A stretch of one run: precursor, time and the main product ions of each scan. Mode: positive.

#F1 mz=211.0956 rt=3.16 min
<peaks>
97.031   7
97.991   7
105.036   31
109.101   5
149.028   9
149.059   39
150.067   5
164.087   8
165.085   6
166.099   5
187.127   5
193.087   8
211.092   100
</peaks>

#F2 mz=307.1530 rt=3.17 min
<peaks>
97.063   7
121.067   9
136.117   9
162.067   6
167.060   11
170.089   7
172.057   7
172.099   8
177.042   8
180.087   10
185.164   7
187.097   11
195.060   7
220.137   6
229.182   8
244.208   7
257.161   7
262.189   6
265.138   6
280.115   8
288.187   10
289.128   8
289.191   9
291.117   11
292.193   6
305.140   12
305.214   16
307.154   100
</peaks>

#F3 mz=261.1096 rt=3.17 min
<peaks>
84.043   6
84.079   5
105.074   5
112.118   6
143.073   5
156.134   7
174.082   6
183.143   4
185.111   5
185.131   4
194.149   5
205.093   4
209.124   9
210.118   4
213.136   5
215.129   5
217.145   7
221.101   5
225.143   5
227.100   5
227.142   6
228.099   5
232.133   5
240.176   8
242.177   5
245.142   7
245.180   4
261.109   100
</peaks>

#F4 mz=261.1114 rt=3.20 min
<peaks>
99.083   6
107.057   5
131.068   4
147.041   4
149.102   5
174.095   4
177.108   4
180.088   4
183.144   9
184.119   5
191.147   4
192.113   5
201.854   6
202.146   9
203.151   7
209.091   5
225.161   5
227.127   12
227.158   5
227.216   5
242.138   5
242.189   11
243.158   12
244.185   7
245.137   6
245.235   4
249.160   4
261.114   100
</peaks>

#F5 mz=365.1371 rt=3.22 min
<peaks>
97.066   6
109.069   4
111.082   6
116.073   5
117.033   4
147.080   4
154.104   4
163.091   4
171.091   5
173.127   4
176.112   7
186.138   4
203.150   4
212.132   5
215.065   4
222.125   5
223.151   5
224.121   4
244.133   7
284.194   5
296.193   4
345.193   4
347.190   4
348.196   4
348.228   6
363.135   4
363.196   11
365.133   100
</peaks>

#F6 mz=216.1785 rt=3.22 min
<peaks>
85.076   6
86.100   9
95.049   7
100.076   5
100.102   5
105.026   5
109.080   6
115.101   6
115.114   6
125.064   5
128.109   9
129.114   5
137.006   6
145.136   7
159.110   6
169.130   6
170.154   17
171.155   12
173.119   11
187.065   5
187.135   5
188.142   6
197.120   7
198.148   100
198.188   8
199.148   13
211.103   5
211.181   5
</peaks>

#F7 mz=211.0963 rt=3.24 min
<peaks>
94.919   4
101.062   12
105.037   27
111.029   9
131.113   18
149.060   100
150.063   24
165.096   9
167.041   10
167.106   11
187.129   9
193.125   11
195.091   20
197.009   10
207.021   10
</peaks>

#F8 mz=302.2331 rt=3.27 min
<peaks>
105.033   27
105.075   16
159.090   16
168.048   19
170.122   18
172.137   19
173.118   19
179.107   17
188.101   21
195.100   16
200.981   19
210.166   23
226.184   18
235.116   18
237.197   23
239.156   17
242.214   28
243.218   25
247.131   19
256.196   21
256.237   23
273.072   24
282.172   18
284.206   38
285.128   21
285.166   17
285.202   18
302.233   100
</peaks>

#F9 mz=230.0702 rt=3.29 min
<peaks>
77.042   5
95.094   5
105.035   100
106.038   9
109.085   6
111.087   6
128.080   5
131.122   6
149.058   15
150.023   5
150.065   52
151.071   9
153.124   6
160.994   22
163.035   6
170.195   6
178.994   9
179.012   11
181.040   12
195.104   7
196.984   5
197.012   33
207.061   11
212.105   24
213.099   11
214.991   6
215.025   46
225.068   13
</peaks>

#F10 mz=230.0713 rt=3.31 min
<peaks>
77.028   13
86.101   14
100.987   22
105.037   94
107.085   15
114.131   21
121.106   12
129.086   13
130.091   15
131.081   14
136.993   16
149.060   14
150.035   14
150.065   48
155.111   13
160.991   32
171.099   18
179.008   24
181.043   15
189.110   16
189.130   17
197.016   28
207.049   18
212.105   45
215.027   28
225.059   14
226.066   16
230.072   100
</peaks>

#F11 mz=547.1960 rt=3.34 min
<peaks>
101.062   2
138.973   2
172.101   2
173.116   2
187.012   3
233.076   17
234.084   2
251.160   2
260.131   2
260.213   4
267.120   2
302.207   3
315.132   2
318.173   2
335.152   3
337.104   100
337.205   2
338.112   19
338.200   2
339.089   3
339.116   2
351.194   1
389.237   2
394.095   2
528.228   2
544.292   1
545.273   2
545.305   2
</peaks>

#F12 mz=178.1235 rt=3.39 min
<peaks>
105.073   18
122.094   29
142.096   14
178.125   100
</peaks>

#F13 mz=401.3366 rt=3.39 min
<peaks>
135.094   9
144.113   9
167.116   9
175.083   9
184.089   11
202.156   9
226.178   19
231.176   16
241.110   10
243.215   36
258.181   9
259.201   9
265.215   14
266.198   17
266.228   10
283.236   38
341.233   11
354.227   11
365.308   19
366.299   16
366.335   14
383.320   24
384.286   16
384.336   18
385.254   12
399.261   28
399.304   21
401.338   100
</peaks>

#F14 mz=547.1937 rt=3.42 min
<peaks>
181.964   2
200.093   2
200.203   2
204.090   2
215.138   2
233.082   15
234.086   5
267.162   2
271.140   2
277.119   2
335.151   4
335.192   3
336.972   2
337.104   100
337.203   2
338.110   23
339.117   2
403.219   2
417.255   2
420.151   2
431.215   2
434.286   2
442.706   2
531.266   2
544.244   2
544.289   4
545.313   5
545.377   2
</peaks>

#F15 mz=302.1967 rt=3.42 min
<peaks>
112.079   42
123.019   29
132.033   67
164.062   31
168.066   29
169.089   34
175.117   35
183.090   43
188.092   100
189.091   33
190.045   31
228.190   34
233.088   56
249.184   36
255.249   31
256.126   44
256.164   44
256.183   57
257.227   28
265.123   28
267.094   32
267.206   32
283.162   35
285.157   28
285.178   32
285.238   29
286.228   29
294.708   30
</peaks>

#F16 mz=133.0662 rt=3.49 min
<peaks>
105.035   6
105.070   100
106.078   9
133.064   38
</peaks>

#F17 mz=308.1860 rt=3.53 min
<peaks>
91.048   7
97.105   6
121.067   100
129.128   6
132.062   6
138.098   9
153.071   13
161.078   6
165.079   8
174.111   7
176.071   8
178.123   6
187.113   6
234.155   6
239.186   6
270.196   6
272.156   6
272.179   7
273.121   6
273.194   12
275.201   6
290.112   10
290.172   73
290.208   59
291.181   33
301.168   5
306.112   10
306.164   26
</peaks>

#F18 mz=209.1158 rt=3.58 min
<peaks>
97.972   4
99.084   6
104.049   5
105.035   25
127.086   5
134.106   5
135.120   5
139.069   4
139.128   4
143.144   12
147.105   6
149.038   15
149.065   55
150.091   5
164.111   5
175.119   7
182.114   5
187.104   1
191.115   4
191.150   5
192.115   7
193.108   8
204.172   5
209.114   100
</peaks>

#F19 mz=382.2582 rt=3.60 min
<peaks>
97.058   5
99.048   7
113.090   5
142.076   5
165.093   5
188.083   4
209.023   4
209.172   5
211.102   5
221.132   5
224.112   5
228.140   5
232.092   5
251.137   5
253.151   6
258.080   5
264.207   5
265.153   7
280.124   5
290.212   32
313.180   5
363.241   8
364.272   7
365.199   5
365.277   7
380.221   9
380.285   18
382.261   100
</peaks>

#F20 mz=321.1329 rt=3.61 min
<peaks>
101.081   19
105.065   27
109.068   20
117.039   28
134.055   21
161.101   19
163.054   22
191.042   17
191.157   21
193.080   19
200.174   25
207.173   29
215.210   17
222.152   21
225.164   30
239.163   21
240.009   22
249.123   21
256.045   25
266.182   21
275.101   22
286.183   18
301.124   18
304.177   23
317.257   17
319.164   17
319.214   19
321.129   100
</peaks>

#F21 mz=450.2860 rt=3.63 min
<peaks>
105.038   18
109.101   16
122.066   31
124.060   12
157.047   13
164.081   31
169.079   17
193.126   13
215.086   19
216.097   13
225.164   15
250.154   13
275.198   19
286.214   14
293.214   44
295.202   19
311.163   13
311.223   79
312.226   31
364.123   14
365.069   14
414.251   14
432.268   19
433.260   16
448.232   17
448.270   22
448.299   20
450.289   100
</peaks>

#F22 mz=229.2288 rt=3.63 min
<peaks>
95.092   24
97.101   20
98.098   23
103.062   18
105.033   24
121.100   26
125.097   23
149.045   20
149.063   30
152.112   18
155.105   22
161.001   30
167.094   17
170.119   16
193.173   24
201.135   22
210.159   21
210.191   16
211.096   37
212.140   21
212.166   31
212.190   22
212.219   27
213.067   17
213.119   21
213.149   32
213.210   19
229.230   100
</peaks>

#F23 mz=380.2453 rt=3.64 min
<peaks>
105.071   4
121.061   4
129.056   4
141.121   3
149.060   5
192.135   3
206.113   5
207.233   3
231.037   3
231.082   5
288.180   11
288.198   9
289.258   3
297.217   4
306.209   15
307.203   4
320.223   3
330.176   4
330.202   5
345.249   4
362.204   6
362.239   12
363.170   4
363.251   6
363.282   6
365.237   3
378.261   7
380.243   100
</peaks>

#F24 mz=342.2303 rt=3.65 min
<peaks>
99.089   11
105.013   14
105.036   12
105.072   17
106.041   11
107.084   10
132.101   10
163.047   15
163.075   100
167.110   12
171.101   10
178.098   11
186.046   12
224.162   11
228.122   14
249.158   11
251.214   10
262.188   10
293.198   15
296.220   22
308.164   12
308.226   10
311.220   17
324.142   11
326.237   25
338.215   10
340.220   12
342.229   68
</peaks>

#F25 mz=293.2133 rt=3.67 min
<peaks>
109.074   24
121.098   19
123.058   17
125.095   19
132.073   19
147.116   24
151.081   16
161.138   29
168.039   19
169.100   17
171.103   28
178.119   19
179.000   17
179.146   19
181.130   18
182.189   18
192.078   19
195.152   22
207.148   21
216.158   19
235.020   23
246.036   21
247.211   16
258.129   19
276.204   31
277.187   28
277.216   42
293.217   100
</peaks>

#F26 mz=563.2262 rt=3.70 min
<peaks>
137.102   2
164.162   2
167.116   2
193.107   4
227.117   2
234.101   2
249.073   3
249.112   20
282.233   2
300.131   2
335.143   2
335.182   3
335.236   2
336.185   2
336.951   2
337.001   3
337.105   100
337.192   3
338.111   29
338.262   3
339.087   3
339.254   2
351.130   2
542.373   2
546.306   2
560.267   2
560.324   2
561.342   2
</peaks>

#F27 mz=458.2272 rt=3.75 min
<peaks>
130.053   33
132.102   37
148.060   32
173.132   51
183.102   19
226.166   19
233.086   39
247.116   18
271.214   18
277.214   47
280.167   73
281.154   21
284.138   20
302.156   80
324.165   32
324.187   24
326.137   21
327.177   20
327.223   33
340.218   19
342.165   27
342.196   86
406.230   22
424.265   73
441.280   18
442.272   21
456.329   34
458.230   100
</peaks>

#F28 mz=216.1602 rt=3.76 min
<peaks>
91.057   16
95.090   18
105.055   7
118.054   8
118.086   100
132.098   16
137.102   15
146.111   15
151.123   25
156.114   18
169.124   17
170.125   16
170.147   24
171.161   16
183.165   5
197.124   10
198.155   43
199.105   16
216.162   74
</peaks>

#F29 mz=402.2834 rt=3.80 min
<peaks>
90.055   51
154.089   24
158.117   28
185.115   30
197.069   26
214.166   30
216.173   23
224.186   28
228.160   30
228.234   25
237.140   25
240.162   25
242.213   39
249.163   25
260.196   25
277.220   100
292.170   25
295.237   35
297.232   32
384.166   35
384.281   75
385.249   30
386.260   29
400.236   54
400.273   85
400.302   95
400.360   63
402.283   59
</peaks>

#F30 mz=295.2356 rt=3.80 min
<peaks>
105.076   10
107.086   8
115.115   10
146.071   7
159.123   12
162.103   16
165.130   8
175.150   7
180.163   11
193.056   10
203.172   7
215.003   7
220.160   13
225.157   9
233.143   7
237.137   12
248.202   10
249.075   8
257.238   8
276.215   17
277.211   24
279.165   12
279.211   9
288.123   7
288.248   10
289.061   8
293.207   12
295.234   100
</peaks>

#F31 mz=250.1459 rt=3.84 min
<peaks>
91.052   38
94.065   26
105.072   38
118.084   100
122.100   39
129.056   12
134.082   11
166.078   55
189.160   23
200.778   9
204.109   7
204.144   64
216.141   32
217.072   26
221.183   16
222.060   15
222.084   20
231.134   26
232.145   33
238.028   16
245.095   28
</peaks>

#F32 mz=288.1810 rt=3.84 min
<peaks>
86.099   36
99.117   25
100.116   25
102.039   29
109.101   28
113.099   31
121.067   24
132.102   25
155.013   29
165.891   25
170.106   21
184.116   28
188.092   33
198.191   24
212.176   21
228.073   26
239.162   29
242.146   28
248.176   22
251.156   24
266.976   21
270.167   24
270.215   35
272.185   24
272.282   34
275.201   22
286.240   23
288.182   100
</peaks>

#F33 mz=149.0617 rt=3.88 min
<peaks>
105.036   18
107.066   4
149.062   100
</peaks>

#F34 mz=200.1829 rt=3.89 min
<peaks>
105.038   60
113.095   50
113.111   100
119.087   45
137.068   34
142.120   37
153.130   31
157.156   34
170.148   44
183.091   41
183.139   49
186.184   52
191.167   32
197.209   58
200.183   38
</peaks>

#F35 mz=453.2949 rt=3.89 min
<peaks>
110.071   7
123.056   8
125.093   5
141.070   34
171.098   5
172.100   5
223.081   6
233.077   5
237.114   5
250.987   5
264.208   5
277.118   5
295.137   5
313.262   5
391.252   5
394.232   5
403.257   5
406.291   10
406.347   5
407.321   6
433.208   5
433.263   6
433.297   7
435.307   7
437.298   5
451.173   6
451.285   53
453.294   100
</peaks>

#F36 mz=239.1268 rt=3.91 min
<peaks>
105.035   67
106.035   31
109.067   5
155.063   23
161.138   18
163.029   21
163.077   100
168.110   28
170.134   21
173.147   26
175.120   19
177.122   35
178.136   19
187.074   16
197.121   27
198.101   28
221.128   15
221.184   15
224.201   18
227.132   29
229.082   20
</peaks>

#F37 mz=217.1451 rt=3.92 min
<peaks>
97.057   8
105.031   12
111.116   6
112.094   9
117.076   9
135.116   16
153.119   13
155.089   8
156.166   5
157.109   7
163.112   7
171.135   7
174.082   7
178.997   6
181.137   7
191.130   7
199.141   10
200.169   8
217.147   100
</peaks>

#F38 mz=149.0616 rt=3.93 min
<peaks>
105.034   17
106.039   5
116.079   2
149.061   100
</peaks>

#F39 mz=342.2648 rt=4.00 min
<peaks>
99.083   10
105.033   19
156.135   16
158.155   22
163.052   14
163.080   100
164.070   15
174.028   7
195.125   7
196.121   7
211.132   37
212.169   7
228.152   12
230.175   16
261.212   7
263.167   7
269.212   7
284.184   19
293.180   9
293.209   9
295.234   7
311.202   7
312.213   8
322.215   7
323.207   7
327.175   7
340.229   11
340.281   9
</peaks>

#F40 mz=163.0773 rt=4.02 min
<peaks>
88.979   1
101.898   1
105.035   31
106.039   8
163.076   100
</peaks>

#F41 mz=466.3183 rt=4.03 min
<peaks>
95.063   6
121.064   9
123.087   5
154.094   4
163.062   5
167.077   6
168.065   6
175.065   6
180.102   13
191.123   5
279.218   5
280.195   21
295.231   5
311.214   5
324.186   5
325.189   4
331.248   5
369.252   6
405.262   7
423.323   5
446.303   9
447.277   6
448.291   7
448.318   8
463.289   5
464.165   5
464.306   100
466.316   67
</peaks>

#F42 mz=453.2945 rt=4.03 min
<peaks>
123.052   3
141.070   5
149.066   3
163.078   5
167.096   4
173.133   3
176.082   3
190.159   4
200.161   3
211.113   4
229.103   4
252.205   4
260.206   3
265.179   4
277.223   4
278.208   3
322.236   5
397.276   4
398.283   5
412.267   3
433.254   3
435.286   7
436.281   3
436.329   4
450.322   5
451.236   14
451.295   29
453.295   100
</peaks>

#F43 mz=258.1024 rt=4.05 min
<peaks>
83.056   6
104.862   6
105.036   62
105.069   6
106.045   8
121.102   6
125.054   6
160.993   16
163.013   5
163.079   100
163.143   6
164.078   77
164.126   6
178.989   10
191.043   12
196.903   5
197.009   16
197.156   9
200.137   5
209.071   6
215.018   32
221.161   11
239.172   9
240.129   18
241.165   7
249.098   5
256.066   6
258.104   92
</peaks>

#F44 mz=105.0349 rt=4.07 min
<peaks>
104.992   11
105.012   9
105.036   100
105.072   12
</peaks>

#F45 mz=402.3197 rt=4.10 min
<peaks>
97.105   5
110.064   3
114.094   3
116.109   41
117.111   6
119.090   3
139.115   5
163.056   3
173.118   13
183.120   3
211.134   4
213.118   3
216.186   7
228.201   3
252.154   4
252.193   5
254.209   5
258.208   3
288.219   46
289.214   8
295.213   3
366.202   3
383.240   4
384.258   4
384.312   9
400.228   3
400.309   8
402.321   100
</peaks>

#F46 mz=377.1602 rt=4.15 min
<peaks>
105.029   50
127.134   49
135.119   46
160.123   46
165.130   46
206.153   48
217.137   51
229.195   42
230.077   52
233.170   56
256.164   49
259.101   54
262.218   51
278.154   42
286.129   47
287.100   46
292.184   100
293.209   44
330.251   51
353.268   61
357.263   51
358.226   54
359.223   47
361.231   56
361.280   42
375.170   87
375.262   75
375.304   49
</peaks>

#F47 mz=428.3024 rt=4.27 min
<peaks>
95.089   10
118.089   21
148.066   14
171.110   10
184.167   18
201.125   11
211.141   19
222.154   11
241.136   14
242.205   13
254.157   16
256.195   11
277.218   13
279.235   10
286.173   13
293.213   11
301.168   13
305.265   10
307.090   10
308.228   12
311.230   11
337.296   9
360.652   10
409.292   13
410.293   13
426.238   42
426.300   38
428.303   100
</peaks>

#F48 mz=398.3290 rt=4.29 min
<peaks>
86.099   10
95.088   10
103.123   11
208.212   12
211.123   13
227.123   8
228.191   9
239.216   21
240.213   9
257.227   11
279.211   8
279.246   20
286.199   8
293.163   10
293.210   16
295.232   9
297.250   9
301.251   8
311.222   8
361.322   16
362.329   9
379.319   26
380.326   17
381.347   16
382.358   8
396.255   10
396.308   33
398.330   100
</peaks>

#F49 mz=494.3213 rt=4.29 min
<peaks>
120.088   9
154.097   10
173.112   9
179.184   8
181.057   11
227.125   10
228.107   8
259.096   88
260.105   14
261.085   18
261.113   23
293.228   9
303.221   8
323.166   11
333.071   10
408.305   10
450.328   44
451.302   11
476.269   11
476.367   13
477.332   14
478.327   8
479.216   10
491.239   10
492.257   13
492.312   51
492.359   33
494.322   100
</peaks>

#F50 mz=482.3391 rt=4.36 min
<peaks>
151.112   4
172.133   12
173.120   5
191.150   4
211.138   4
212.168   6
238.167   4
251.165   5
277.217   7
293.198   8
295.241   6
296.218   9
311.224   4
368.291   4
370.251   7
443.329   7
445.336   4
461.339   15
462.274   5
462.330   12
463.353   18
464.283   4
464.351   7
466.358   4
479.347   29
480.276   12
480.350   33
482.345   100
</peaks>

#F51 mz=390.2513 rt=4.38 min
<peaks>
104.042   9
109.066   10
118.052   9
130.054   9
147.113   10
150.050   11
158.129   11
167.126   15
169.127   10
173.091   10
187.116   12
188.100   11
189.115   25
190.111   15
196.106   12
233.083   12
243.180   10
247.153   9
272.167   10
317.218   10
335.238   10
342.238   10
353.239   20
373.275   17
374.121   10
374.156   12
388.281   24
390.250   100
</peaks>

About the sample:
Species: Homo sapiens
Mass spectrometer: maXis
Sample: method: reverse phase C18, positive ESI, maXis II; extract: 80% methanol; clinical group: deceased; material: skin swab; treatment: decomposition of donor body outdoors
Dataset: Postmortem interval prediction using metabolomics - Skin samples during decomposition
